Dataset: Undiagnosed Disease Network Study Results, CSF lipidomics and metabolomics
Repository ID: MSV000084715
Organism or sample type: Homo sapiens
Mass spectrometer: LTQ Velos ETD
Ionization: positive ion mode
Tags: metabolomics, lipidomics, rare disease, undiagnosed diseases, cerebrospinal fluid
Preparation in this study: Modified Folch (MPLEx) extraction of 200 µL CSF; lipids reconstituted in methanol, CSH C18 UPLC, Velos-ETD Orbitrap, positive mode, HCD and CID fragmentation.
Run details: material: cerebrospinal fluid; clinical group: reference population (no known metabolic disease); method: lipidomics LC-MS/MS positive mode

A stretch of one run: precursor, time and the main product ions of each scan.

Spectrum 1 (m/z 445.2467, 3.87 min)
m/z 91.0186 (27.0), 95.0634 (33.1), 103.1321 (26.3), 121.0642 (38.6), 133.0849 (33.5), 162.1443 (25.4), 188.1166 (29.7), 300.1422 (41.6), 301.6880 (33.1), 315.1831 (37.3), 316.1845 (65.1), 359.0325 (29.3), 445.2462 (100.0)

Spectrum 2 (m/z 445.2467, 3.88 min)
m/z 385.2976 (4.4), 387.1989 (4.6), 413.4000 (3.2), 427.3070 (55.8), 428.3381 (100.0), 429.1317 (21.0), 436.9039 (3.4)

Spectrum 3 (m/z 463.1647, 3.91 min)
m/z 275.0085 (12.6), 351.0398 (17.1), 407.1025 (100.0), 463.1696 (77.4)

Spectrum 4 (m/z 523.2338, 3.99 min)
m/z 365.1807 (4.4), 405.1638 (4.2), 443.1718 (3.9), 449.3250 (3.9), 460.2495 (4.6), 461.9480 (3.1), 463.1784 (18.9), 465.1548 (100.0), 466.0575 (4.1), 477.3713 (3.2), 505.1727 (9.8), 506.2150 (44.3), 514.9592 (4.8), 517.1854 (3.0)

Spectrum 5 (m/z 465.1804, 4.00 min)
m/z 331.1530 (4.2), 387.1922 (63.3), 408.1728 (3.0), 409.1464 (43.6), 433.1638 (100.0)

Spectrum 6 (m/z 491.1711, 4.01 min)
m/z 393.0533 (17.7), 435.0728 (26.9), 449.0887 (100.0)

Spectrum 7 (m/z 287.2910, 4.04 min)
m/z 104.0959 (8.3), 128.1093 (13.2), 147.0787 (100.0), 159.1223 (3.8), 269.2766 (7.0)

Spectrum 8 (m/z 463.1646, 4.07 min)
m/z 275.0084 (10.4), 351.0396 (17.3), 407.1024 (100.0), 463.1667 (39.0)

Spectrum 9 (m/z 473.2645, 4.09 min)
m/z 335.1775 (3.3), 409.2364 (4.2), 413.2539 (3.4), 425.3914 (50.5), 427.0861 (5.5), 431.9289 (3.1), 437.2234 (3.0), 455.2537 (10.8), 456.1544 (3.7), 461.7722 (7.1), 467.3282 (100.0)

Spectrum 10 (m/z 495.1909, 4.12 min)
m/z 369.2029 (15.2), 439.1396 (100.0), 439.8712 (3.2)

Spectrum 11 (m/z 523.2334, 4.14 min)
m/z 409.0746 (3.2), 462.6952 (4.5), 463.3432 (6.9), 465.0746 (100.0), 467.0199 (3.7), 505.2908 (5.0), 506.2230 (9.3)

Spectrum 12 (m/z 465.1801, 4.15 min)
m/z 331.1543 (3.8), 377.1272 (3.0), 387.2184 (63.2), 408.2320 (4.0), 409.1735 (37.9), 433.2063 (100.0)

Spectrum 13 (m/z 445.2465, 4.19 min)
m/z 137.1284 (3.9), 285.2903 (3.5), 313.2047 (5.0), 373.1919 (3.2), 385.2014 (8.1), 387.1468 (7.2), 389.1315 (5.4), 403.6759 (3.2), 409.2791 (5.1), 427.2359 (62.8), 428.2856 (100.0), 429.1921 (24.0)

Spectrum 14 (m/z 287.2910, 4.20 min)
m/z 104.1321 (11.4), 128.1627 (15.9), 147.0921 (100.0), 201.1035 (3.1), 217.1385 (3.7), 227.2104 (5.6), 231.1548 (3.2), 245.0439 (3.7), 259.2339 (11.8), 269.1393 (35.4)

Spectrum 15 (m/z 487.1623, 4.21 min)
m/z 426.9785 (30.6), 431.1817 (35.7), 439.9282 (100.0), 455.1960 (45.1), 469.2708 (60.8), 482.0672 (59.6)

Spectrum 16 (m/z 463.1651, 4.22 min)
m/z 275.0084 (9.7), 351.0397 (17.7), 407.1024 (100.0), 463.1654 (32.4)

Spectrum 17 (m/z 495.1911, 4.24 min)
m/z 369.1940 (15.7), 439.1104 (100.0)

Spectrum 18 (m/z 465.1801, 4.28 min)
m/z 331.1288 (4.2), 387.1565 (63.3), 408.3480 (3.5), 409.1306 (56.4), 433.1693 (100.0)

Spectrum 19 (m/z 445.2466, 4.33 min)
m/z 123.1034 (12.5), 263.0840 (10.1), 287.1344 (10.7), 311.2535 (10.2), 343.3347 (10.7), 357.2389 (13.3), 385.0334 (35.5), 387.1800 (13.4), 397.1703 (10.7), 413.2388 (12.3), 426.3275 (12.1), 427.3059 (100.0), 429.1930 (80.7), 436.8996 (18.5)

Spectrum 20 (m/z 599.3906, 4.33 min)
m/z 159.0434 (5.3), 166.1602 (4.7), 184.1213 (26.6), 202.0397 (4.2), 216.0754 (71.2), 242.1321 (3.4), 298.1704 (100.0), 302.1602 (33.0), 385.2528 (69.8), 416.1956 (42.3), 424.3608 (4.9), 467.3351 (66.7), 499.2686 (23.9), 538.3005 (4.7)

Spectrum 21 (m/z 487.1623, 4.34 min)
m/z 439.8810 (100.0), 469.3250 (21.4), 476.3450 (17.7), 481.9841 (42.1)

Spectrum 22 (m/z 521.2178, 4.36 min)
m/z 112.0912 (100.0), 132.9018 (88.2), 133.8681 (76.6), 235.8995 (83.6), 302.6678 (81.1)

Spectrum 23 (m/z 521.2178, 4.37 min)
m/z 249.1535 (14.4), 284.7280 (14.2), 303.3241 (16.3), 409.1866 (14.4), 433.4039 (14.6), 444.3661 (36.2), 461.2267 (74.9), 463.2754 (25.3), 465.0643 (37.8), 485.2384 (36.9), 488.0471 (15.0), 502.7408 (27.7), 503.4137 (100.0), 504.3357 (46.9)

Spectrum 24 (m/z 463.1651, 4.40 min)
m/z 275.0085 (8.5), 351.0399 (17.8), 407.1028 (100.0), 463.1658 (25.3)

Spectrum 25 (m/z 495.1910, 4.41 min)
m/z 369.1554 (14.3), 439.1050 (100.0)

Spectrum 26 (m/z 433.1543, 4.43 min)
m/z 321.0075 (25.4), 347.0679 (5.2), 377.0710 (100.0), 396.3014 (5.5), 414.3014 (5.0)

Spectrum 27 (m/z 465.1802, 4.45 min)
m/z 331.1518 (3.5), 387.1732 (63.1), 408.1633 (3.5), 409.0990 (25.2), 433.1327 (100.0)

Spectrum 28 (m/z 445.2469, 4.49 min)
m/z 129.0541 (14.4), 149.1511 (20.5), 193.1848 (14.8), 253.1240 (27.7), 283.0180 (18.0), 299.2454 (11.8), 311.1176 (13.8), 317.2384 (12.0), 384.3805 (16.3), 387.2247 (10.7), 399.3427 (12.9), 413.2534 (11.9), 427.3193 (100.0), 429.1642 (99.1)

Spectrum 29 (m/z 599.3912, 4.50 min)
m/z 159.1402 (3.3), 166.2180 (5.2), 184.1768 (62.6), 216.1261 (40.3), 298.1869 (100.0), 302.2213 (17.5), 385.2624 (21.5), 459.2757 (4.5), 467.3733 (18.2), 499.2840 (55.0), 500.3789 (3.8)

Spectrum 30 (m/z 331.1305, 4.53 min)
m/z 83.0651 (10.8), 101.0214 (4.1), 174.9914 (67.1), 181.1336 (7.3), 227.0515 (10.5), 231.0714 (43.6), 275.0396 (100.0), 303.2619 (3.7), 313.1971 (9.0)

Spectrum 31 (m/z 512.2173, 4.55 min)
m/z 464.0093 (3.3), 467.2088 (10.5), 469.4211 (5.6), 494.2839 (9.2), 495.2681 (100.0), 506.1532 (3.4)

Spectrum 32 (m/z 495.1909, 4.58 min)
m/z 369.1704 (14.6), 439.0991 (100.0), 440.0784 (4.5)

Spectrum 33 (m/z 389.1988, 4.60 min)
m/z 175.0157 (3.3), 177.0202 (3.2), 277.0730 (4.6), 331.1316 (3.3), 332.1341 (32.2), 333.1362 (100.0), 389.1990 (21.2)

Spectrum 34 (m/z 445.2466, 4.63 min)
m/z 190.1773 (25.4), 250.2670 (23.2), 311.0329 (55.6), 313.2478 (36.3), 315.0863 (92.6), 325.1755 (24.8), 385.9297 (13.6), 387.4441 (82.8), 401.0076 (19.7), 402.4831 (17.5), 404.9563 (28.7), 410.3087 (37.3), 413.0965 (20.2), 427.3430 (100.0)

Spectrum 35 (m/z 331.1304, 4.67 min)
m/z 83.0843 (11.7), 101.0462 (4.7), 174.9891 (75.2), 181.0825 (5.8), 227.0093 (10.5), 231.0272 (40.7), 275.0413 (100.0), 313.2473 (10.4)

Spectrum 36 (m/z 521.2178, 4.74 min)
m/z 237.1807 (24.6), 303.2367 (48.4), 444.3310 (32.3), 447.1289 (32.4), 448.2953 (16.4), 461.3003 (48.4), 463.1180 (48.7), 464.1919 (65.5), 465.1420 (57.6), 485.1029 (18.0), 502.2421 (21.7), 503.3241 (100.0), 504.3539 (49.7), 515.5076 (32.4)

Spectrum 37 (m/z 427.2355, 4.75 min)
m/z 185.1996 (58.5), 203.1972 (14.5), 269.2328 (35.8), 295.0999 (20.3), 297.3310 (28.3), 315.2639 (96.8), 339.2694 (15.3), 367.2805 (48.6), 369.2214 (20.3), 381.3060 (16.1), 386.1531 (13.4), 395.1858 (19.4), 409.2901 (100.0), 410.3645 (47.6)

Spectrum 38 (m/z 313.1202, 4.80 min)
m/z 83.0351 (58.7), 138.0688 (11.9), 153.0506 (3.1), 174.9775 (28.8), 227.0265 (8.0), 231.1605 (3.2), 253.2065 (3.0), 257.0262 (100.0), 267.1244 (4.8), 283.2116 (3.2), 295.1099 (14.1)

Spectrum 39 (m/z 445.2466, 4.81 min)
m/z 220.9398 (8.5), 315.1255 (8.7), 333.0923 (20.3), 369.1974 (10.9), 371.1869 (10.4), 383.0963 (14.0), 385.1021 (35.1), 387.2273 (37.2), 389.0947 (69.2), 401.1546 (19.1), 409.3213 (27.0), 427.2367 (78.2), 428.1978 (45.0), 429.0523 (100.0)

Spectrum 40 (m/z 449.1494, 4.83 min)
m/z 147.1170 (4.3), 260.9927 (32.3), 337.0244 (55.1), 354.1917 (4.7), 393.0869 (100.0), 449.1496 (41.7)

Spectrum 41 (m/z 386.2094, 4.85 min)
m/z 214.2126 (3.1), 227.8818 (3.8), 326.0519 (4.5), 350.2621 (15.2), 351.2187 (7.0), 368.1869 (16.7), 369.1502 (100.0)

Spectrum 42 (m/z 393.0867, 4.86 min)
m/z 337.0310 (100.0), 375.2350 (3.5)

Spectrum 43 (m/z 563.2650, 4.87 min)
m/z 488.1610 (16.4), 521.1242 (27.5), 546.1192 (100.0)

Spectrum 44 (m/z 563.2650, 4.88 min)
m/z 451.1122 (4.5), 503.2835 (6.4), 505.2428 (4.3), 507.1932 (18.7), 521.1851 (4.3), 545.5492 (31.6), 546.1671 (100.0), 547.1094 (8.8)

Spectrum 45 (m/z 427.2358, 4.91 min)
m/z 185.1628 (55.8), 203.2465 (16.2), 208.9912 (17.6), 225.0738 (12.0), 267.1925 (12.9), 269.2176 (29.8), 297.2500 (32.1), 315.3267 (63.9), 367.2752 (39.0), 384.9837 (15.0), 386.1606 (18.9), 391.2347 (12.0), 409.2859 (100.0), 410.3325 (57.9)

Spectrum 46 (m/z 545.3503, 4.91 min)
m/z 96.0807 (100.0), 96.8580 (4.9), 97.0839 (32.0), 114.9373 (4.6), 126.8874 (5.0), 168.9187 (5.6), 181.2032 (4.9), 261.1667 (5.5), 393.0679 (6.3), 462.6829 (6.4), 472.0775 (8.0), 545.3458 (6.3)

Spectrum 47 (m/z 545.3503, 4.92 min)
m/z 357.1727 (17.2), 450.2786 (21.8), 451.4025 (14.5), 467.5157 (14.4), 485.2795 (47.8), 486.1381 (14.6), 487.2352 (41.3), 489.1866 (80.5), 501.0541 (27.1), 509.1641 (17.5), 510.4175 (21.8), 513.1763 (24.2), 527.3370 (100.0), 528.3157 (85.0)

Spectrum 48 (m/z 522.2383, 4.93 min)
m/z 99.0705 (42.3), 109.1011 (60.7), 123.1163 (68.8), 133.0863 (100.0), 135.9670 (46.1), 177.1136 (53.2), 188.0641 (47.4), 196.1728 (48.5), 215.1179 (48.0), 232.1335 (38.3), 237.2115 (42.6), 264.1186 (47.5), 303.1666 (69.6)

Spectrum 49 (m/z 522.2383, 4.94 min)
m/z 436.5308 (4.2), 449.1820 (100.0), 462.2669 (11.9), 463.2395 (5.4), 464.2524 (11.0), 466.2082 (12.4), 467.2195 (5.9), 469.4501 (29.4), 486.5515 (3.6), 487.2828 (5.7), 503.5779 (6.8), 504.3978 (30.8), 505.2508 (38.6), 516.2075 (42.5)

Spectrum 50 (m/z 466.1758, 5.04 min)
m/z 104.0844 (11.5), 184.0587 (23.3), 448.4289 (100.0), 449.1562 (98.3), 449.7992 (3.2)

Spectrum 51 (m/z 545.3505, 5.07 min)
m/z 353.1960 (17.9), 415.2436 (21.4), 419.2729 (26.5), 457.4667 (19.4), 460.8516 (19.4), 471.0331 (31.9), 485.3931 (60.3), 487.4514 (21.2), 489.1406 (100.0), 499.2183 (17.8), 502.2854 (23.8), 503.1899 (25.9), 527.2998 (44.4), 528.3188 (36.3)

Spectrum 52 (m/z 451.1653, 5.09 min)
m/z 331.1381 (4.5), 387.2148 (52.1), 393.2221 (8.1), 394.2159 (34.9), 395.1187 (100.0), 433.1637 (42.9)

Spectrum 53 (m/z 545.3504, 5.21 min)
m/z 283.1165 (36.9), 295.8148 (44.8), 305.3146 (46.8), 405.0999 (32.5), 445.4527 (31.5), 475.4236 (34.8), 485.1426 (54.8), 512.4077 (48.3), 513.1224 (55.1), 527.1682 (84.8), 528.2283 (86.2), 529.3864 (50.3), 536.6436 (100.0), 539.9647 (81.3)

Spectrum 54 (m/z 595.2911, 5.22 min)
m/z 425.1133 (13.2), 481.1759 (100.0), 539.2285 (27.1)

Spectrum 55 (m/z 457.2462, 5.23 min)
m/z 98.0962 (4.8), 112.0707 (3.2), 155.1053 (3.1), 156.1384 (94.7), 157.1420 (15.9), 213.0083 (100.0), 250.9849 (11.1), 265.1434 (3.6), 345.8751 (3.1), 356.2235 (3.5), 386.4631 (3.2), 401.0331 (6.3), 443.8357 (3.1)

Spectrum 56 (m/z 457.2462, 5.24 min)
m/z 156.1107 (100.0), 157.1651 (22.9), 213.1089 (48.1), 251.1015 (25.7), 383.0995 (11.8), 397.1036 (27.7), 399.2625 (17.7), 401.1064 (28.3), 411.2629 (10.3), 413.1169 (22.2), 421.4346 (9.0), 438.3140 (13.6), 439.2295 (88.4), 440.1401 (15.1)

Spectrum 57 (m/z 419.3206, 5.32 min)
m/z 133.0843 (4.4), 134.0905 (3.2), 162.1109 (21.5), 163.1170 (45.9), 190.0838 (6.0), 191.0900 (85.3), 192.0960 (100.0), 208.1163 (3.3), 209.1226 (64.2), 372.3098 (4.3), 373.3159 (7.9)

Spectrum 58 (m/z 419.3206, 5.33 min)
m/z 163.1268 (6.0), 191.1058 (14.6), 192.0793 (12.3), 208.1839 (10.8), 209.0929 (100.0), 372.3067 (7.8), 373.2816 (10.0), 400.3226 (18.6), 401.2802 (26.8)

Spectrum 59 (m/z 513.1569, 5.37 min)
m/z 177.0316 (4.0), 189.0317 (3.9), 213.0084 (100.0), 245.0944 (6.0), 401.0326 (12.7), 457.0955 (67.6), 513.1584 (9.0)

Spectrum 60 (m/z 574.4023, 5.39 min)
m/z 489.3969 (8.6), 503.2395 (8.2), 514.1927 (20.8), 515.3100 (16.8), 516.2711 (20.1), 539.3347 (28.8), 542.4069 (17.0), 548.4456 (8.1), 554.8192 (15.2), 556.4328 (71.9), 557.3124 (100.0), 562.9823 (9.5), 565.0097 (31.6), 565.9870 (18.5)

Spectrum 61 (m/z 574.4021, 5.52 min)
m/z 471.3377 (18.4), 497.4087 (40.2), 510.9893 (13.7), 514.4350 (17.4), 515.2789 (17.2), 516.1846 (15.8), 529.4121 (14.3), 538.3267 (15.5), 539.2604 (31.0), 542.3911 (14.6), 556.3076 (91.5), 557.3477 (100.0), 565.3985 (15.3), 566.0287 (17.7)

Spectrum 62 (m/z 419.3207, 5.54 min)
m/z 133.0843 (4.6), 134.0905 (3.4), 162.1108 (23.0), 163.1170 (46.3), 190.0837 (7.0), 191.0899 (93.2), 192.0960 (100.0), 208.1162 (4.3), 209.1225 (65.9), 372.3097 (4.2), 373.3157 (8.5)

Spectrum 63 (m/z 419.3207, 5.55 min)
m/z 163.1340 (5.8), 191.1055 (15.0), 192.1163 (13.8), 208.2366 (11.2), 209.1330 (100.0), 372.3540 (6.5), 373.3460 (10.4), 400.3604 (17.8), 401.3632 (28.9)

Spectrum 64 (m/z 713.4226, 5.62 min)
m/z 159.0353 (4.5), 216.1136 (68.9), 298.1721 (73.2), 416.2151 (9.5), 499.3082 (100.0), 538.3801 (4.2), 581.4215 (36.9), 657.3056 (3.7)

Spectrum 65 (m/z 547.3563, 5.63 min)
m/z 355.1480 (4.0), 399.3091 (4.1), 459.1790 (7.5), 473.2525 (5.3), 475.1860 (14.4), 487.2209 (59.9), 488.2036 (21.3), 489.1615 (9.3), 503.2433 (4.9), 515.3801 (3.6), 529.2317 (70.1), 530.3635 (46.8), 538.1933 (100.0), 538.8859 (16.6)

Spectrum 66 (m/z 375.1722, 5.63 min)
m/z 263.0475 (47.0), 319.1102 (100.0), 375.1733 (60.4)

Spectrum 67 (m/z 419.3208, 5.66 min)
m/z 133.0844 (4.5), 134.0906 (3.3), 162.1110 (21.6), 163.1171 (45.2), 190.0839 (5.6), 191.0901 (86.0), 192.0961 (100.0), 208.1165 (3.1), 209.1227 (65.0), 372.3099 (4.8), 373.3162 (8.0)

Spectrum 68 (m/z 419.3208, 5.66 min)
m/z 163.1230 (6.0), 191.1014 (14.4), 192.0786 (13.0), 208.2430 (11.7), 209.1327 (100.0), 372.3304 (8.0), 373.3241 (10.3), 400.3697 (18.1), 401.3350 (27.2)

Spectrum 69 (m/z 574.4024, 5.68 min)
m/z 425.2401 (14.2), 431.3057 (14.1), 458.2511 (8.9), 475.3871 (7.7), 487.3445 (11.8), 488.2360 (11.5), 497.0937 (30.8), 514.3326 (8.4), 524.8217 (13.9), 528.8220 (17.0), 530.8207 (15.9), 539.3095 (21.5), 556.3825 (61.5), 557.3149 (100.0)

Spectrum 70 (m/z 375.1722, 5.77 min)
m/z 263.0474 (46.0), 319.1100 (100.0), 375.1731 (59.9)

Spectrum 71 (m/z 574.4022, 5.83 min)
m/z 421.3299 (16.0), 488.2782 (39.2), 494.2990 (13.5), 497.3281 (51.3), 511.3766 (14.2), 515.3334 (15.0), 521.3551 (17.0), 529.2361 (24.9), 531.3140 (13.4), 539.2694 (37.1), 556.4280 (71.9), 557.3865 (97.1), 565.0479 (31.9), 574.4020 (100.0)

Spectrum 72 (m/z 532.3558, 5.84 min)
m/z 403.2012 (3.1), 431.2177 (14.4), 487.2444 (58.9), 515.3315 (100.0)

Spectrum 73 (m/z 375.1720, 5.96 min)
m/z 263.0477 (54.7), 264.0510 (3.9), 319.1104 (100.0), 320.1139 (9.6), 375.1737 (63.0)

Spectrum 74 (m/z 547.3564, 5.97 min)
m/z 380.3324 (6.3), 415.2735 (5.6), 431.2478 (16.9), 432.1956 (9.7), 473.4549 (6.6), 475.0780 (13.6), 479.0614 (10.0), 487.2668 (57.0), 488.3186 (66.8), 489.1795 (15.3), 491.1876 (16.2), 529.2835 (57.8), 530.3592 (97.7), 538.3798 (100.0)

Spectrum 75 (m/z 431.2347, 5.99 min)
m/z 263.0470 (18.3), 319.1098 (79.7), 375.1727 (100.0)

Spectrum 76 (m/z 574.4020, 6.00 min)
m/z 365.2694 (12.5), 389.1021 (15.3), 460.2611 (21.3), 481.4665 (77.8), 487.1545 (61.8), 488.3222 (100.0), 495.9232 (11.9), 497.3468 (33.2), 512.3571 (13.8), 513.2957 (17.0), 539.2747 (18.4), 555.3998 (24.1), 556.5887 (60.3), 557.5360 (61.8)

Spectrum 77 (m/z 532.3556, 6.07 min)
m/z 431.2072 (23.2), 487.3001 (100.0), 515.3836 (8.8)

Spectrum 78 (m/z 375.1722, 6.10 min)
m/z 263.0473 (26.1), 319.1100 (100.0), 375.1730 (98.8)

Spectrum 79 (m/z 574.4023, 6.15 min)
m/z 455.4666 (13.3), 466.9289 (13.0), 481.3141 (32.4), 497.2320 (64.6), 514.2437 (20.8), 515.2076 (24.9), 516.2430 (15.0), 519.1909 (42.5), 530.6346 (16.7), 538.1914 (13.0), 539.3292 (39.2), 556.1283 (81.0), 557.2394 (100.0), 566.2590 (18.3)

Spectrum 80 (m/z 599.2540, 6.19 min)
m/z 175.0159 (4.9), 181.0264 (7.8), 227.0473 (6.7), 257.0578 (4.2), 283.1098 (13.7), 313.1206 (67.3), 331.1305 (3.3), 369.1835 (22.8), 487.1284 (21.9), 543.1917 (100.0), 599.2547 (27.4)

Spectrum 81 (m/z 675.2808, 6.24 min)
m/z 200.9895 (7.5), 333.0839 (18.5), 389.1469 (18.4), 506.1006 (3.3), 507.0930 (24.5), 562.1614 (12.9), 563.1561 (100.0), 618.2241 (5.8), 619.2189 (58.7), 675.2817 (9.8)

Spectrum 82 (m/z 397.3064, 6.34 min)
m/z 95.0862 (65.0), 109.1017 (72.0), 119.0858 (54.2), 150.9426 (58.3), 164.8668 (49.5), 191.9906 (46.6), 196.1722 (42.9), 209.0795 (88.3), 242.7359 (47.4), 268.8744 (58.1), 337.2052 (100.0)

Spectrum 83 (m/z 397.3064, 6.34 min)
m/z 267.0488 (16.7), 271.1234 (11.8), 309.1584 (10.7), 323.2098 (11.2), 337.0604 (51.5), 338.8616 (15.4), 343.3583 (6.5), 351.3676 (18.2), 355.0638 (12.5), 361.2441 (8.7), 369.2240 (8.1), 379.2371 (100.0), 380.2404 (7.1), 388.9494 (11.9)

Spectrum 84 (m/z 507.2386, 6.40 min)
m/z 133.0862 (17.9), 146.9820 (16.7), 173.9511 (8.5), 175.0174 (7.2), 239.0466 (12.2), 240.9382 (7.9), 277.0207 (100.0), 280.0549 (6.4), 321.1469 (6.8), 333.0837 (79.4), 362.9202 (6.3), 369.2980 (11.8), 451.0306 (38.2), 488.9492 (20.3)

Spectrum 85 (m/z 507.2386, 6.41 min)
m/z 277.0667 (6.8), 333.1367 (6.4), 383.2236 (4.8), 447.2524 (12.5), 449.2863 (8.9), 451.0358 (17.3), 461.4638 (3.1), 464.1234 (5.3), 471.2760 (5.8), 475.4077 (3.6), 488.4247 (5.1), 489.3476 (23.0), 490.4110 (4.6), 498.8741 (100.0)

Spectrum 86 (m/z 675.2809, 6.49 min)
m/z 333.0841 (6.8), 388.1532 (3.2), 389.1469 (13.4), 507.0930 (11.8), 561.1587 (3.7), 562.1616 (14.6), 563.1561 (79.5), 618.2244 (15.7), 619.2188 (100.0), 675.2825 (35.8)

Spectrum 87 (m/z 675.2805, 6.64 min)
m/z 200.9894 (5.5), 333.0836 (15.1), 388.1527 (3.1), 389.1466 (17.7), 506.0991 (3.8), 507.0924 (21.0), 561.1585 (4.6), 562.1613 (16.7), 563.1556 (100.0), 618.2236 (10.6), 619.2183 (69.4), 675.2822 (13.7)

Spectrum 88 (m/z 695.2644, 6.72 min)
m/z 489.0612 (15.8), 497.2131 (7.6), 498.3161 (6.2), 639.1844 (100.0), 640.1825 (15.9), 677.3715 (6.7)

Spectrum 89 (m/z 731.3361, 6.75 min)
m/z 121.0846 (5.3), 133.0855 (8.5), 173.1539 (15.8), 255.2307 (11.5), 387.1552 (5.8), 549.9385 (6.0), 561.1597 (15.5), 613.2441 (5.4), 617.2199 (100.0), 673.2823 (85.8), 674.2213 (5.7), 675.1329 (16.8), 676.4708 (5.5), 685.7568 (4.9)

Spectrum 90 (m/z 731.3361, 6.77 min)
m/z 173.1932 (4.9), 633.1672 (4.1), 653.3277 (4.5), 654.4602 (6.0), 671.1603 (12.4), 673.2282 (100.0), 674.2816 (6.0), 675.1736 (15.8), 692.9572 (3.8), 695.3628 (3.3), 699.4759 (3.9), 712.7559 (5.1), 713.4706 (37.6), 714.5074 (15.0)

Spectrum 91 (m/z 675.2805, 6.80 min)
m/z 200.9894 (5.7), 333.0838 (15.1), 388.1530 (3.2), 389.1466 (17.2), 506.0995 (3.6), 507.0927 (21.0), 561.1588 (4.2), 562.1617 (15.0), 563.1559 (100.0), 618.2242 (10.0), 619.2187 (68.1), 675.2822 (13.0)
